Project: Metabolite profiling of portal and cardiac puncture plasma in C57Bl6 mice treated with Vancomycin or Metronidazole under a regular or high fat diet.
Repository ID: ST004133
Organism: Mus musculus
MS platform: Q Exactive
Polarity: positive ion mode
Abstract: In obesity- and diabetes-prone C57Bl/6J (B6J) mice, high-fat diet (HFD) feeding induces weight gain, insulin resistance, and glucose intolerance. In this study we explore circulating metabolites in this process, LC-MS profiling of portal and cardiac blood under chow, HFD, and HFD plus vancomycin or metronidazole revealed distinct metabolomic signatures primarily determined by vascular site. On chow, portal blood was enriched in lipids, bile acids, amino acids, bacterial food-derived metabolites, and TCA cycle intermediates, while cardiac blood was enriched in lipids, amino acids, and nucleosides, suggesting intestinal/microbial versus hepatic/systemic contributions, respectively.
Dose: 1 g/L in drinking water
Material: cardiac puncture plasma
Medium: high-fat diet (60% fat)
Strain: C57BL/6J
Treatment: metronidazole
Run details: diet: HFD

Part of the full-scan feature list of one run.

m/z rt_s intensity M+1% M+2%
259.069 557 2.0e5 - -
130.097 558 5.7e5 7 -
694.415 558 6.5e5 - -
158.092 558 2.9e5 - -
277.080 558 1.8e5 - -
197.100 558 1.7e6 7 -
176.115 558 1.4e6 8 -
371.210 558 5.4e5 15 -
468.956 558 2.4e5 - -
695.419 559 1.9e5 57 -
694.917 559 4.8e5 - -
287.140 559 8.9e5 - -
469.291 559 1.7e5 - -
128.070 559 1.9e5 - -
189.134 560 7.3e5 11 -
84.959 560 5.0e5 - -
102.127 561 2.7e6 - -
143.996 562 6.5e5 - -
133.096 563 5.4e5 - -
84.959 563 4.6e5 - -
672.404 563 2.9e5 81 -
157.073 563 1.7e5 - -
148.042 563 6.7e5 6 5
110.071 563 5.6e5 8 -
716.930 564 3.4e5 - -
84.959 564 4.4e5 - -
178.058 564 1.2e6 8 -
115.086 565 6.4e5 - -
162.112 565 1.9e6 - -
167.012 566 2.4e6 - -
89.107 566 4.8e5 - -
716.429 566 4.1e5 37 -
245.074 566 2.7e5 - -
134.100 566 3.2e5 - -
115.086 566 8.6e5 6 -
212.102 566 2.0e5 14 -
483.632 566 3.7e5 76 -
89.107 568 1.3e6 6 -
72.080 568 8.8e5 6 -
130.086 569 1.7e6 - -
694.917 569 1.8e5 - -
84.080 570 3.1e5 - -
155.078 570 2.7e5 - -
102.127 570 2.6e6 - -
129.101 570 1.5e6 - -
115.086 570 8.4e5 - -
221.148 570 3.4e5 11 -
116.070 571 2.6e6 - -
125.986 571 2.0e6 - -
694.415 571 2.7e5 39 -
262.149 571 3.7e5 - -
130.082 571 1.9e5 - -
246.179 572 1.7e5 - -
170.097 572 6.7e5 - -
231.064 572 6.1e5 12 -
185.068 572 4.7e5 - -
132.090 572 2.1e5 - -
135.101 572 3.0e5 - -
293.216 572 2.7e5 11 -
499.250 572 2.6e5 - -
129.102 573 2.5e6 7 -
191.076 573 9.7e5 - -
101.107 573 3.0e5 - -
498.976 573 1.7e5 - -
738.442 573 3.0e5 - -
148.109 573 1.4e6 8 -
477.268 573 2.4e5 - -
521.231 573 2.1e5 - -
132.076 573 8.9e5 9 -
163.132 573 7.6e5 - -
149.119 573 2.7e5 - -
359.161 573 2.0e5 - -
498.641 574 4.0e5 - -
128.070 574 2.2e5 - -
468.956 574 1.9e5 57 -
226.115 574 4.0e5 8 -
248.111 574 2.4e5 - -
170.091 574 4.8e5 - -
738.944 574 2.2e5 47 -
102.127 574 2.7e6 - -
204.133 574 6.7e5 9 -
498.307 574 5.2e5 16 -
126.102 575 6.7e5 - -
217.153 575 2.4e5 - -
246.154 577 7.0e5 11 -
203.138 577 2.0e5 20 -
109.075 577 4.7e5 - -
125.986 577 1.6e6 - -
102.127 579 2.5e6 - -
109.075 579 1.2e6 - -
122.546 579 2.5e5 - -
111.039 579 2.3e5 - -
127.099 579 3.2e5 6 -
513.317 579 3.1e5 - -
208.038 580 2.1e5 - -
191.138 580 2.2e5 - -
716.429 580 1.9e5 69 -
127.105 581 9.0e5 - -
144.101 582 6.9e5 10 -
102.127 582 2.6e6 - -
